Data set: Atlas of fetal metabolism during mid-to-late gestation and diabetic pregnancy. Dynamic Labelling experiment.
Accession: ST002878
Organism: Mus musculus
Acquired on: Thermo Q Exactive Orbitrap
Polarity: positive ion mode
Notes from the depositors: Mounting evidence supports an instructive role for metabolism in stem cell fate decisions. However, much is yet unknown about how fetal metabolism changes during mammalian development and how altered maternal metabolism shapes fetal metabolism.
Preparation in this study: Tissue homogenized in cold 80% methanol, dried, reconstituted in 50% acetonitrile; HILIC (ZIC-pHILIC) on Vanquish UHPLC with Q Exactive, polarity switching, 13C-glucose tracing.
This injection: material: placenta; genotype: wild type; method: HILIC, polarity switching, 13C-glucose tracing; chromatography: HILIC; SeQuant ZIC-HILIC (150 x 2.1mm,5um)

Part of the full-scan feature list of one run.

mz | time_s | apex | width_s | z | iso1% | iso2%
216.095 | 1287 | 5.3e3 | 112 | - | - | -
556.853 | 1287 | 4.4e3 | 158 | - | - | -
156.138 | 1287 | 3.1e3 | 23 | - | - | -
136.087 | 1287 | 3.0e3 | 29 | - | - | -
145.019 | 1291 | 2.2e4 | 231 | - | - | -
423.182 | 1291 | 1.4e4 | 138 | - | - | -
278.927 | 1291 | 9.8e3 | 274 | - | - | -
119.086 | 1291 | 7.8e3 | 88 | - | - | -
271.143 | 1291 | 7.2e3 | 168 | - | - | -
142.005 | 1291 | 7.1e3 | 267 | - | - | -
195.983 | 1291 | 7.1e3 | 237 | - | - | -
199.997 | 1291 | 6.0e3 | 247 | - | - | -
353.933 | 1291 | 4.7e3 | 224 | - | - | -
440.836 | 1291 | 4.2e3 | 20 | - | - | -
377.933 | 1291 | 3.9e3 | 79 | - | - | -
156.990 | 1291 | 3.8e3 | 72 | - | - | -
214.098 | 1294 | 7.1e4 | 365 | - | - | -
196.967 | 1294 | 3.6e4 | 291 | - | - | -
144.993 | 1294 | 1.2e4 | 335 | - | - | -
294.056 | 1294 | 4.9e3 | 217 | - | - | -
344.887 | 1294 | 4.9e3 | 56 | - | - | -
140.959 | 1294 | 4.0e3 | 43 | - | - | -
177.127 | 1294 | 3.9e3 | 26 | - | - | -
261.159 | 1294 | 3.8e3 | 16 | - | - | -
149.026 | 1294 | 3.7e3 | 26 | - | - | -
200.938 | 1294 | 3.5e3 | 52 | - | - | -
545.998 | 1297 | 1.1e4 | 197 | - | - | -
275.943 | 1297 | 9.9e3 | 277 | - | - | -
156.974 | 1297 | 5.7e3 | 217 | - | - | -
88.040 | 1297 | 5.0e3 | 427 | - | - | -
278.902 | 1297 | 4.3e3 | 49 | - | - | -
300.909 | 1297 | 4.2e3 | 300 | - | - | -
415.887 | 1297 | 3.8e3 | 92 | - | - | -
90.055 | 1297 | 3.7e3 | 125 | - | - | -
228.006 | 1297 | 3.1e3 | 43 | - | - | -
340.915 | 1300 | 4.8e3 | 328 | - | - | -
262.143 | 1300 | 4.2e3 | 69 | - | - | -
332.184 | 1300 | 4.0e3 | 105 | - | - | -
350.051 | 1300 | 3.4e3 | 16 | - | - | -
227.200 | 1300 | 3.1e3 | 20 | - | - | -
120.026 | 1300 | 2.9e3 | 23 | - | - | -
212.078 | 1304 | 1.5e4 | 178 | - | - | -
416.871 | 1304 | 1.0e4 | 257 | - | - | -
224.127 | 1304 | 4.8e3 | 312 | - | - | -
225.123 | 1304 | 4.3e3 | 376 | - | - | -
181.097 | 1304 | 3.8e3 | 72 | - | - | -
88.076 | 1307 | 9.6e4 | 36 | - | - | -
256.933 | 1307 | 1.9e4 | 284 | - | - | -
298.959 | 1307 | 3.9e3 | 52 | - | - | -
186.185 | 1307 | 3.0e3 | 26 | - | - | -
274.943 | 1310 | 9.1e4 | 291 | - | - | -
193.095 | 1310 | 8.3e4 | 307 | - | - | -
198.001 | 1310 | 5.3e4 | 291 | - | - | -
155.106 | 1310 | 3.4e4 | 43 | - | - | -
453.871 | 1310 | 1.7e4 | 155 | - | - | -
234.951 | 1310 | 7.7e3 | 207 | - | - | -
538.838 | 1310 | 6.5e3 | 82 | - | - | -
454.855 | 1310 | 5.1e3 | 154 | - | - | -
316.912 | 1310 | 5.0e3 | 214 | - | - | -
234.967 | 1313 | 1.2e4 | 207 | - | - | -
144.065 | 1313 | 7.5e3 | 410 | - | - | -
496.869 | 1313 | 7.4e3 | 267 | - | - | -
569.955 | 1313 | 6.5e3 | 208 | - | - | -
154.053 | 1313 | 6.4e3 | 237 | - | - | -
290.917 | 1313 | 5.5e3 | 217 | - | - | -
368.894 | 1313 | 5.1e3 | 66 | - | - | -
209.060 | 1313 | 4.8e3 | 65 | - | - | -
215.016 | 1313 | 4.5e3 | 36 | - | - | -
206.067 | 1313 | 4.3e3 | 108 | - | - | -
147.113 | 1313 | 3.9e3 | 30 | - | - | -
244.133 | 1313 | 3.6e3 | 23 | - | - | -
113.090 | 1313 | 3.5e3 | 29 | - | - | -
783.911 | 1313 | 3.2e3 | 16 | - | - | -
212.084 | 1317 | 7.1e4 | 318 | - | - | -
274.993 | 1317 | 2.5e4 | 244 | - | - | -
378.899 | 1317 | 2.3e4 | 277 | 1 | 22 | -
209.068 | 1317 | 1.9e4 | 300 | - | - | -
390.876 | 1317 | 1.1e4 | 287 | - | - | -
334.960 | 1317 | 6.7e3 | 261 | - | - | -
315.928 | 1317 | 5.9e3 | 191 | - | - | -
223.980 | 1317 | 4.8e3 | 264 | - | - | -
157.122 | 1317 | 4.8e3 | 198 | - | - | -
259.964 | 1317 | 4.4e3 | 16 | - | - | -
449.900 | 1317 | 4.2e3 | 39 | - | - | -
313.933 | 1317 | 4.1e3 | 43 | - | - | -
438.883 | 1317 | 4.0e3 | 105 | - | - | -
168.102 | 1317 | 2.8e3 | 26 | - | - | -
104.071 | 1320 | 9.0e4 | 354 | - | - | -
197.017 | 1320 | 6.0e4 | 247 | - | - | -
273.959 | 1320 | 3.6e4 | 287 | - | - | -
256.983 | 1320 | 3.4e4 | 227 | - | - | -
155.990 | 1320 | 2.7e4 | 237 | - | - | -
293.934 | 1320 | 2.0e4 | 184 | - | - | -
179.990 | 1320 | 1.9e4 | 281 | - | - | -
277.957 | 1320 | 1.1e4 | 217 | - | - | -
334.910 | 1320 | 1.0e4 | 263 | - | - | -
294.930 | 1320 | 1.0e4 | 102 | - | - | -
312.944 | 1320 | 9.1e3 | 89 | - | - | -
78.014 | 1320 | 8.1e3 | 158 | - | - | -
215.102 | 1320 | 7.6e3 | 224 | - | - | -
572.825 | 1320 | 7.3e3 | 227 | - | - | -
254.063 | 1320 | 7.2e3 | 154 | - | - | -
410.017 | 1320 | 6.3e3 | 89 | - | - | -
313.941 | 1320 | 5.7e3 | 208 | - | - | -
393.905 | 1320 | 5.4e3 | 135 | - | - | -
394.876 | 1320 | 4.3e3 | 79 | - | - | -
573.819 | 1320 | 4.2e3 | 39 | - | - | -
108.045 | 1320 | 4.0e3 | 66 | - | - | -
238.935 | 1320 | 4.0e3 | 66 | - | - | -
187.097 | 1320 | 3.6e3 | 62 | - | - | -
171.120 | 1320 | 3.2e3 | 59 | - | - | -
293.946 | 1320 | 3.0e3 | 79 | - | - | -
83.086 | 1320 | 3.0e3 | 49 | - | - | -
169.097 | 1320 | 2.8e3 | 26 | - | - | -
233.967 | 1323 | 1.1e5 | 224 | - | - | -
174.001 | 1323 | 7.1e4 | 227 | - | - | -
102.013 | 1323 | 5.1e4 | 277 | - | - | -
257.967 | 1323 | 3.0e4 | 247 | - | - | -
212.108 | 1323 | 2.4e4 | 105 | - | - | -
199.980 | 1323 | 1.0e4 | 181 | - | - | -
182.085 | 1323 | 8.7e3 | 247 | - | - | -
235.964 | 1323 | 8.1e3 | 89 | - | - | -
212.061 | 1323 | 6.7e3 | 148 | - | - | -
278.941 | 1323 | 6.7e3 | 155 | - | - | -
329.955 | 1323 | 6.1e3 | 105 | - | - | -
810.738 | 1323 | 5.8e3 | 221 | - | - | -
454.871 | 1323 | 5.4e3 | 135 | - | - | -
315.079 | 1323 | 4.9e3 | 36 | - | - | -
317.933 | 1323 | 4.8e3 | 73 | - | - | -
124.097 | 1323 | 3.9e3 | 33 | - | - | -
232.117 | 1323 | 3.2e3 | 29 | - | - | -
311.944 | 1326 | 5.7e4 | 217 | - | - | -
352.920 | 1326 | 4.4e4 | 284 | - | - | -
346.981 | 1326 | 1.0e4 | 95 | - | - | -
216.953 | 1326 | 9.3e3 | 161 | - | - | -
431.890 | 1326 | 6.6e3 | 161 | - | - | -
79.025 | 1326 | 5.0e3 | 30 | - | - | -
275.923 | 1326 | 5.0e3 | 86 | - | - | -
212.120 | 1326 | 4.3e3 | 40 | - | - | -
367.911 | 1326 | 4.0e3 | 36 | - | - | -
197.117 | 1326 | 3.9e3 | 102 | - | - | -
169.072 | 1326 | 3.8e3 | 53 | - | - | -
180.003 | 1330 | 1.5e4 | 168 | - | - | -
251.978 | 1330 | 1.4e4 | 181 | - | - | -
156.987 | 1330 | 1.3e4 | 151 | - | - | -
335.944 | 1330 | 6.1e3 | 237 | - | - | -
471.882 | 1330 | 5.2e3 | 214 | - | - | -
97.040 | 1330 | 4.6e3 | 148 | - | - | -
392.921 | 1330 | 3.6e3 | 59 | - | - | -
415.913 | 1330 | 3.3e3 | 26 | - | - | -
212.105 | 1333 | 6.0e4 | 112 | - | - | -
554.814 | 1333 | 1.2e4 | 102 | - | - | -
212.075 | 1333 | 8.9e3 | 79 | - | - | -
138.055 | 1333 | 7.0e3 | 434 | - | - | -
242.158 | 1333 | 7.0e3 | 356 | - | - | -
105.074 | 1333 | 4.7e3 | 394 | - | - | -
445.119 | 1333 | 3.9e3 | 66 | - | - | -
139.087 | 1333 | 3.1e3 | 33 | - | - | -
212.111 | 1337 | 1.3e4 | 372 | - | - | -
687.924 | 1337 | 5.1e3 | 184 | - | - | -
152.070 | 1337 | 4.8e3 | 438 | - | - | -
271.226 | 1337 | 4.1e3 | 59 | - | - | -
120.081 | 1337 | 3.2e3 | 27 | - | - | -
227.139 | 1337 | 2.7e3 | 33 | - | - | -
120.024 | 1340 | 9.8e4 | 23 | - | - | -
95.061 | 1340 | 9.5e4 | 33 | - | - | -
121.019 | 1340 | 1.9e4 | 158 | - | - | -
450.010 | 1340 | 9.0e3 | 217 | - | - | -
360.902 | 1340 | 8.4e3 | 191 | - | - | -
174.985 | 1340 | 8.2e3 | 165 | - | - | -
156.003 | 1340 | 7.3e3 | 171 | - | - | -
222.946 | 1340 | 5.5e3 | 122 | - | - | -
175.000 | 1340 | 4.9e3 | 135 | - | - | -
277.094 | 1340 | 4.3e3 | 46 | - | - | -
130.123 | 1340 | 4.3e3 | 40 | - | - | -
594.806 | 1340 | 4.2e3 | 125 | - | - | -
498.847 | 1340 | 4.1e3 | 59 | - | - | -
261.159 | 1340 | 3.7e3 | 40 | - | - | -
276.920 | 1340 | 3.5e3 | 30 | - | - | -
129.127 | 1340 | 3.5e3 | 36 | - | - | -
136.087 | 1340 | 3.1e3 | 23 | - | - | -
250.891 | 1340 | 2.7e3 | 20 | - | - | -
250.994 | 1343 | 1.8e4 | 224 | - | - | -
96.024 | 1343 | 1.2e4 | 168 | - | - | -
269.004 | 1343 | 4.6e3 | 63 | - | - | -
372.033 | 1343 | 4.6e3 | 36 | - | - | -
295.931 | 1343 | 4.3e3 | 43 | - | - | -
300.922 | 1347 | 1.2e4 | 277 | - | - | -
178.969 | 1347 | 9.6e3 | 174 | - | - | -
228.123 | 1347 | 5.2e3 | 404 | - | - | -
141.066 | 1347 | 4.6e3 | 404 | - | - | -
156.990 | 1347 | 3.7e3 | 66 | - | - | -
175.119 | 1347 | 3.6e3 | 36 | - | - | -
151.075 | 1347 | 3.5e3 | 36 | - | - | -
156.138 | 1347 | 3.4e3 | 30 | - | - | -
353.920 | 1350 | 6.2e3 | 132 | - | - | -
173.017 | 1350 | 5.9e3 | 204 | - | - | -
132.102 | 1350 | 4.9e3 | 99 | - | - | -
299.956 | 1350 | 4.4e3 | 175 | - | - | -
209.060 | 1350 | 4.0e3 | 30 | - | - | -
263.082 | 1350 | 3.8e3 | 50 | - | - | -
276.932 | 1350 | 3.4e3 | 30 | - | - | -
222.963 | 1350 | 3.1e3 | 33 | - | - | -
120.024 | 1353 | 9.6e4 | 33 | - | - | -
119.040 | 1353 | 7.1e4 | 277 | - | - | -
163.029 | 1353 | 1.4e4 | 227 | - | - | -
276.940 | 1353 | 7.5e3 | 261 | - | - | -
139.029 | 1353 | 7.2e3 | 154 | - | - | -
476.837 | 1353 | 4.8e3 | 121 | - | - | -
153.066 | 1353 | 4.3e3 | 66 | - | - | -
244.945 | 1353 | 4.3e3 | 23 | - | - | -
123.067 | 1353 | 4.0e3 | 59 | - | - | -
115.964 | 1356 | 6.4e3 | 227 | - | - | -
162.045 | 1356 | 5.6e3 | 164 | - | - | -
76.076 | 1356 | 3.8e3 | 30 | - | - | -
171.102 | 1356 | 3.7e3 | 26 | - | - | -
260.943 | 1360 | 7.3e3 | 102 | - | - | -
418.892 | 1360 | 4.6e3 | 298 | - | - | -
99.044 | 1360 | 4.4e3 | 99 | - | - | -
284.920 | 1360 | 3.7e3 | 26 | - | - | -
199.000 | 1360 | 3.7e3 | 158 | - | - | -
300.909 | 1360 | 3.3e3 | 40 | - | - | -
376.837 | 1360 | 3.1e3 | 30 | - | - | -
493.864 | 1366 | 3.0e3 | 40 | - | - | -
280.121 | 1373 | 1.5e4 | 23 | - | - | -
212.033 | 1376 | 4.5e4 | 43 | - | - | -
234.917 | 1376 | 3.5e4 | 23 | - | - | -
166.975 | 1376 | 2.7e4 | 33 | - | - | -
168.946 | 1376 | 2.1e4 | 23 | - | - | -
274.910 | 1376 | 1.5e4 | 16 | - | - | -
252.025 | 1376 | 1.4e4 | 23 | - | - | -
332.161 | 1379 | 4.2e4 | 13 | - | - | -
335.196 | 1379 | 3.5e4 | 16 | - | - | -
406.221 | 1379 | 3.1e4 | 13 | - | - | -
212.081 | 1379 | 2.2e4 | 23 | - | - | -
421.172 | 1379 | 2.2e4 | 16 | - | - | -
388.211 | 1379 | 2.1e4 | 19 | - | - | -
375.188 | 1379 | 1.6e4 | 16 | - | - | -
212.078 | 1379 | 1.6e4 | 53 | - | - | -
277.180 | 1379 | 1.5e4 | 20 | - | - | -
318.938 | 1379 | 1.5e4 | 36 | - | - | -
195.123 | 1379 | 1.4e4 | 56 | - | - | -
227.102 | 1379 | 1.3e4 | 23 | - | - | -
143.107 | 1379 | 9.8e3 | 184 | - | - | -
215.164 | 1379 | 8.3e3 | 118 | - | - | -
314.305 | 1382 | 1.3e5 | 13 | - | - | -
294.206 | 1382 | 1.2e5 | 13 | - | - | -
275.258 | 1382 | 1.2e5 | 10 | - | - | -
318.300 | 1382 | 1.1e5 | 13 | - | - | -
279.158 | 1382 | 9.9e4 | 13 | - | - | -
286.273 | 1382 | 9.9e4 | 13 | - | - | -
212.164 | 1382 | 9.8e4 | 13 | - | - | -
400.243 | 1382 | 9.7e4 | 19 | 1 | 24 | -
193.133 | 1382 | 8.5e4 | 26 | 1 | 12 | -
211.169 | 1382 | 8.3e4 | 16 | - | - | -
278.211 | 1382 | 7.1e4 | 10 | - | - | -
319.283 | 1382 | 6.5e4 | 13 | - | - | -
283.165 | 1382 | 6.4e4 | 16 | - | - | -
203.107 | 1382 | 5.5e4 | 13 | - | - | -
258.242 | 1382 | 5.4e4 | 13 | - | - | -
296.258 | 1382 | 5.2e4 | 10 | - | - | -
340.320 | 1382 | 5.2e4 | 10 | - | - | -
177.127 | 1382 | 5.2e4 | 13 | - | - | -
214.180 | 1382 | 5.0e4 | 16 | - | - | -
259.169 | 1382 | 4.8e4 | 13 | - | - | -
200.164 | 1382 | 4.8e4 | 16 | - | - | -
199.144 | 1382 | 4.7e4 | 13 | - | - | -
119.086 | 1382 | 4.5e4 | 19 | - | - | -
137.096 | 1382 | 4.2e4 | 16 | - | - | -
199.169 | 1382 | 4.1e4 | 16 | - | - | -
217.158 | 1382 | 4.1e4 | 13 | - | - | -
233.190 | 1382 | 4.0e4 | 13 | - | - | -
107.071 | 1382 | 3.9e4 | 16 | - | - | -
163.075 | 1382 | 3.9e4 | 13 | - | - | -
250.178 | 1382 | 3.8e4 | 13 | - | - | -
298.274 | 1382 | 3.5e4 | 20 | - | - | -
111.117 | 1382 | 3.4e4 | 16 | - | - | -
297.159 | 1382 | 3.2e4 | 13 | - | - | -
177.054 | 1382 | 3.2e4 | 13 | - | - | -
195.138 | 1382 | 3.1e4 | 13 | - | - | -
243.149 | 1382 | 2.9e4 | 13 | - | - | -
149.060 | 1382 | 2.8e4 | 16 | - | - | -
262.237 | 1382 | 2.7e4 | 13 | - | - | -
370.233 | 1382 | 2.6e4 | 16 | - | - | -
248.200 | 1382 | 2.6e4 | 10 | - | - | -
308.185 | 1382 | 2.5e4 | 13 | - | - | -
327.007 | 1382 | 2.5e4 | 13 | - | - | -
328.201 | 1382 | 2.5e4 | 13 | - | - | -
329.004 | 1382 | 2.3e4 | 16 | - | - | -
227.200 | 1382 | 2.2e4 | 16 | - | - | -
195.174 | 1382 | 2.1e4 | 13 | - | - | -
151.096 | 1382 | 2.1e4 | 16 | - | - | -
149.132 | 1382 | 2.1e4 | 16 | - | - | -
133.101 | 1382 | 2.0e4 | 16 | - | - | -
186.149 | 1382 | 1.9e4 | 16 | - | - | -
261.159 | 1382 | 1.8e4 | 13 | - | - | -
183.138 | 1382 | 1.8e4 | 16 | - | - | -
121.101 | 1382 | 1.8e4 | 16 | - | - | -
336.180 | 1382 | 1.7e4 | 13 | - | - | -
254.175 | 1382 | 1.6e4 | 16 | - | - | -
255.231 | 1382 | 1.6e4 | 13 | - | - | -
229.180 | 1382 | 1.6e4 | 13 | - | - | -
139.112 | 1382 | 1.6e4 | 26 | - | - | -
135.117 | 1382 | 1.5e4 | 16 | - | - | -
158.117 | 1382 | 1.4e4 | 19 | - | - | -
335.157 | 1382 | 1.4e4 | 46 | - | - | -
231.174 | 1382 | 1.3e4 | 13 | - | - | -
112.107 | 1382 | 1.3e4 | 23 | - | - | -
230.247 | 1382 | 1.3e4 | 16 | - | - | -
291.170 | 1382 | 1.3e4 | 29 | - | - | -
244.133 | 1382 | 1.3e4 | 16 | - | - | -
281.247 | 1382 | 1.3e4 | 13 | - | - | -
167.107 | 1382 | 1.2e4 | 29 | - | - | -
165.127 | 1382 | 1.2e4 | 13 | - | - | -
137.132 | 1382 | 1.1e4 | 19 | - | - | -
147.117 | 1382 | 1.1e4 | 13 | - | - | -
285.180 | 1382 | 1.1e4 | 23 | - | - | -
93.070 | 1382 | 1.0e4 | 23 | - | - | -
223.169 | 1382 | 1.0e4 | 16 | - | - | -
278.902 | 1382 | 9.9e3 | 26 | - | - | -
153.127 | 1382 | 9.2e3 | 29 | - | - | -
83.086 | 1382 | 9.1e3 | 39 | - | - | -
240.170 | 1382 | 8.2e3 | 26 | - | - | -
235.169 | 1382 | 7.9e3 | 56 | - | - | -
156.102 | 1382 | 7.5e3 | 157 | - | - | -
148.112 | 1382 | 7.2e3 | 29 | - | - | -
200.128 | 1382 | 7.1e3 | 23 | - | - | -
282.278 | 1386 | 1.0e5 | 16 | 1 | 19 | -
158.154 | 1386 | 9.5e4 | 16 | - | - | -
280.263 | 1386 | 9.4e4 | 13 | - | - | -
222.148 | 1386 | 8.2e4 | 13 | - | - | -
238.180 | 1386 | 7.8e4 | 13 | - | - | -
193.159 | 1386 | 7.8e4 | 13 | - | - | -
117.070 | 1386 | 6.1e4 | 16 | - | - | -
166.086 | 1386 | 5.8e4 | 16 | - | - | -
196.169 | 1386 | 5.7e4 | 13 | - | - | -
254.247 | 1386 | 4.9e4 | 13 | - | - | -
197.128 | 1386 | 4.8e4 | 13 | - | - | -
175.148 | 1386 | 4.7e4 | 13 | - | - | -
170.117 | 1386 | 4.7e4 | 16 | - | - | -
168.138 | 1386 | 4.3e4 | 16 | - | - | -
272.258 | 1386 | 4.3e4 | 13 | - | - | -
153.091 | 1386 | 3.7e4 | 16 | - | - | -
154.122 | 1386 | 3.6e4 | 16 | - | - | -
198.185 | 1386 | 3.4e4 | 13 | - | - | -
336.325 | 1386 | 3.4e4 | 10 | - | - | -
135.080 | 1386 | 3.3e4 | 13 | - | - | -
190.050 | 1386 | 3.0e4 | 16 | - | - | -
327.077 | 1386 | 2.9e4 | 16 | - | - | -
209.165 | 1386 | 2.9e4 | 13 | - | - | -
142.123 | 1386 | 2.9e4 | 19 | - | - | -
125.096 | 1386 | 2.8e4 | 16 | - | - | -
194.154 | 1386 | 2.6e4 | 13 | - | - | -
197.153 | 1386 | 2.5e4 | 16 | - | - | -
224.200 | 1386 | 2.4e4 | 13 | - | - | -
226.180 | 1386 | 2.4e4 | 16 | - | - | -
256.227 | 1386 | 2.4e4 | 13 | - | - | -
275.175 | 1386 | 2.3e4 | 13 | - | - | -
111.081 | 1386 | 2.2e4 | 19 | - | - | -
107.086 | 1386 | 2.2e4 | 16 | - | - | -
123.117 | 1386 | 2.1e4 | 19 | - | - | -
188.128 | 1386 | 1.8e4 | 19 | - | - | -
142.159 | 1386 | 1.8e4 | 13 | - | - | -
236.164 | 1386 | 1.8e4 | 13 | - | - | -
208.169 | 1386 | 1.8e4 | 13 | - | - | -
184.169 | 1386 | 1.7e4 | 13 | - | - | -
141.091 | 1386 | 1.6e4 | 69 | - | - | -
152.107 | 1386 | 1.6e4 | 19 | - | - | -
209.154 | 1386 | 1.6e4 | 16 | - | - | -
127.112 | 1386 | 1.6e4 | 33 | - | - | -
182.117 | 1386 | 1.5e4 | 19 | - | - | -
219.174 | 1386 | 1.5e4 | 39 | - | - | -
151.112 | 1386 | 1.4e4 | 23 | - | - | -
213.159 | 1386 | 1.3e4 | 29 | - | - | -
382.876 | 1386 | 1.3e4 | 39 | - | - | -
170.154 | 1386 | 1.1e4 | 13 | - | - | -
105.070 | 1386 | 1.1e4 | 19 | - | - | -
169.122 | 1386 | 1.1e4 | 19 | - | - | -
112.076 | 1386 | 1.1e4 | 312 | - | - | -
322.910 | 1386 | 1.0e4 | 23 | - | - | -
81.070 | 1386 | 1.0e4 | 26 | - | - | -
138.091 | 1386 | 1.0e4 | 29 | - | - | -
165.102 | 1386 | 9.7e3 | 19 | - | - | -
112.051 | 1386 | 9.5e3 | 49 | - | - | -
157.086 | 1386 | 7.9e3 | 36 | - | - | -
126.055 | 1386 | 7.6e3 | 42 | - | - | -
192.138 | 1386 | 7.6e3 | 23 | - | - | -
137.071 | 1386 | 6.8e3 | 39 | - | - | -
237.196 | 1389 | 1.1e5 | 16 | 1 | 13 | -
247.180 | 1389 | 9.2e4 | 13 | - | - | -
95.086 | 1389 | 8.8e4 | 59 | - | - | -
210.185 | 1389 | 7.0e4 | 16 | - | - | -
200.201 | 1389 | 7.0e4 | 13 | - | - | -
228.232 | 1389 | 6.4e4 | 13 | - | - | -
172.169 | 1389 | 5.7e4 | 16 | - | - | -
310.310 | 1389 | 4.7e4 | 10 | - | - | -
125.071 | 1389 | 4.2e4 | 16 | - | - | -
220.169 | 1389 | 3.3e4 | 13 | - | - | -
222.185 | 1389 | 3.2e4 | 13 | - | - | -
249.196 | 1389 | 3.2e4 | 13 | - | - | -
